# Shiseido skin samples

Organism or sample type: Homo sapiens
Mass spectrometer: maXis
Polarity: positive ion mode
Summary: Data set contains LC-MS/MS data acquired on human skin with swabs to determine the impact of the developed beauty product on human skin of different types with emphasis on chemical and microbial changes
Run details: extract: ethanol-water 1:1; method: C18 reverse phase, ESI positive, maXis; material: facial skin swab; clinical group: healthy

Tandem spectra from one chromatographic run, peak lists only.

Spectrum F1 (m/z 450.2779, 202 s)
#1 89.061;74
#2 107.072;25
#3 133.086;85
#4 175.108;16
#5 177.115;100
#6 199.126;52
#7 283.172;27
#8 293.176;18
#9 330.677;15
#10 414.868;19

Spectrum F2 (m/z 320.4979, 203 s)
#1 186.913;62
#2 189.045;100
#3 232.935;63
#4 253.907;63
#5 258.929;55
#6 269.918;63
#7 299.896;73
#8 301.146;54
#9 302.905;63
#10 306.910;61

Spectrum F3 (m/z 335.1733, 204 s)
#1 89.061;3
#2 189.042;10
#3 207.059;6
#4 233.070;9
#5 240.115;6
#6 251.082;5
#7 277.094;8
#8 321.120;7
#9 333.061;10
#10 335.172;100

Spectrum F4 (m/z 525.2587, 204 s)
#1 207.056;12
#2 233.070;25
#3 251.083;20
#4 277.097;16
#5 480.236;11
#6 480.734;10
#7 491.261;19
#8 502.253;100
#9 502.754;52
#10 503.262;24

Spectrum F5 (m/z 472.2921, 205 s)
#1 87.048;24
#2 89.058;59
#3 90.069;20
#4 133.086;100
#5 177.115;59
#6 195.128;32
#7 369.409;22
#8 370.794;20
#9 431.117;21
#10 456.111;21

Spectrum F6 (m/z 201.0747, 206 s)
#1 107.055;7
#2 123.969;5
#3 131.970;9
#4 156.010;9
#5 156.034;2
#6 161.045;19
#7 176.981;5
#8 182.976;11
#9 199.018;5
#10 201.076;100

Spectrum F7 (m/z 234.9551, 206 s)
#1 101.064;12
#2 170.057;11
#3 198.939;12
#4 202.034;18
#5 202.069;12
#6 207.922;11
#7 216.948;18
#8 219.057;17
#9 227.073;12
#10 234.951;100

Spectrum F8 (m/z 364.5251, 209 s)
#1 89.062;66
#2 133.088;71
#3 174.080;55
#4 189.044;57
#5 207.057;88
#6 240.114;60
#7 251.080;82
#8 259.082;39
#9 277.095;100
#10 321.127;86

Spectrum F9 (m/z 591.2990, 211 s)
#1 233.071;17
#2 251.083;22
#3 277.102;12
#4 546.278;18
#5 546.779;13
#6 557.806;12
#7 560.313;15
#8 568.293;100
#9 568.793;32
#10 569.295;16

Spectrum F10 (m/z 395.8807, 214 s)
#1 89.060;60
#2 133.087;100
#3 177.112;49
#4 221.139;21
#5 233.071;26
#6 327.206;18
#7 371.226;16
#8 393.872;74
#9 394.207;73
#10 395.877;48

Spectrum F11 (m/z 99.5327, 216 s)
#1 79.018;100
#2 84.957;32
#3 88.025;40
#4 97.031;33

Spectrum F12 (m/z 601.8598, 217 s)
#1 89.061;57
#2 131.071;10
#3 133.087;100
#4 177.111;54
#5 221.138;24
#6 239.146;11
#7 243.152;9
#8 265.163;16
#9 283.176;11
#10 309.191;10

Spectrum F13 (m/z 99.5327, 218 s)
#1 79.018;88
#2 87.004;22
#3 88.023;98
#4 91.029;13
#5 91.052;6
#6 95.929;3
#7 97.029;100

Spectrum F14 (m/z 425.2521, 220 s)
#1 89.060;52
#2 102.068;11
#3 133.085;100
#4 134.090;9
#5 166.086;10
#6 177.112;51
#7 221.137;11
#8 222.145;12
#9 283.174;9
#10 327.194;9

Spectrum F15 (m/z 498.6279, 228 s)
#1 89.060;46
#2 133.087;100
#3 155.101;16
#4 175.095;14
#5 177.113;61
#6 221.139;31
#7 243.156;15
#8 283.178;17
#9 451.494;14
#10 496.598;15

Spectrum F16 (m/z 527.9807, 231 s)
#1 89.061;33
#2 133.087;100
#3 166.092;12
#4 177.112;58
#5 219.122;15
#6 221.134;25
#7 254.142;12
#8 283.178;13
#9 327.212;11
#10 437.238;12

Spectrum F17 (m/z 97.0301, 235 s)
#1 79.000;100

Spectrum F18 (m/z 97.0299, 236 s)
#1 79.001;100

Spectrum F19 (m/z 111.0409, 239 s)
#1 79.020;67
#2 87.005;9
#3 88.023;100
#4 90.911;4
#5 91.026;19
#6 93.089;5
#7 96.008;13
#8 97.029;73
#9 99.015;20
#10 109.039;6

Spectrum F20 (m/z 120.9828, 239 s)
#1 84.960;100
#2 102.022;3
#3 102.971;47
#4 120.982;18

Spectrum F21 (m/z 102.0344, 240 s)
#1 84.958;100
#2 88.023;25
#3 88.063;9
#4 97.031;98

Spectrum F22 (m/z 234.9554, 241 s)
#1 145.017;38
#2 169.039;27
#3 182.947;24
#4 193.946;37
#5 198.929;64
#6 200.927;37
#7 200.949;50
#8 211.152;44
#9 216.940;100
#10 226.105;34

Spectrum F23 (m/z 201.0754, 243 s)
#1 145.952;6
#2 157.049;12
#3 173.926;6
#4 181.986;4
#5 182.979;5
#6 183.976;4
#7 184.970;7
#8 201.074;100

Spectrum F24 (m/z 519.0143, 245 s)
#1 89.061;78
#2 133.085;100
#3 177.114;51
#4 261.113;38
#5 309.113;24
#6 363.358;21
#7 453.236;24
#8 498.491;75
#9 507.501;74
#10 507.996;29

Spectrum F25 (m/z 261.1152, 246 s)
#1 124.117;1
#2 189.925;1
#3 192.015;2
#4 215.120;1
#5 219.067;2
#6 230.139;1
#7 237.035;1
#8 261.113;100

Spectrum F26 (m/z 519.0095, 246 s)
#1 133.087;76
#2 284.173;33
#3 350.088;30
#4 447.171;35
#5 454.926;43
#6 498.491;100
#7 499.004;27
#8 507.495;98
#9 507.995;56
#10 517.315;37

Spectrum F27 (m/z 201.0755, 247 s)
#1 100.012;2
#2 118.091;7
#3 147.078;8
#4 176.980;9
#5 181.990;6
#6 182.989;6
#7 184.971;10
#8 194.992;3
#9 195.016;7
#10 201.073;100

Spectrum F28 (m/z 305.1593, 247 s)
#1 95.081;6
#2 137.061;4
#3 222.886;7
#4 251.078;5
#5 256.929;6
#6 263.902;5
#7 290.900;6
#8 297.901;9
#9 303.141;7
#10 305.157;100

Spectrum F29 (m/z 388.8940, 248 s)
#1 254.891;37
#2 302.885;29
#3 310.916;42
#4 314.846;37
#5 316.848;70
#6 334.854;32
#7 352.867;55
#8 370.882;81
#9 371.882;28
#10 388.891;100

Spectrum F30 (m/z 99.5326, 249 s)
#1 79.018;29
#2 80.993;10
#3 82.016;9
#4 88.024;88
#5 88.068;11
#6 89.082;3
#7 94.100;4
#8 97.030;100
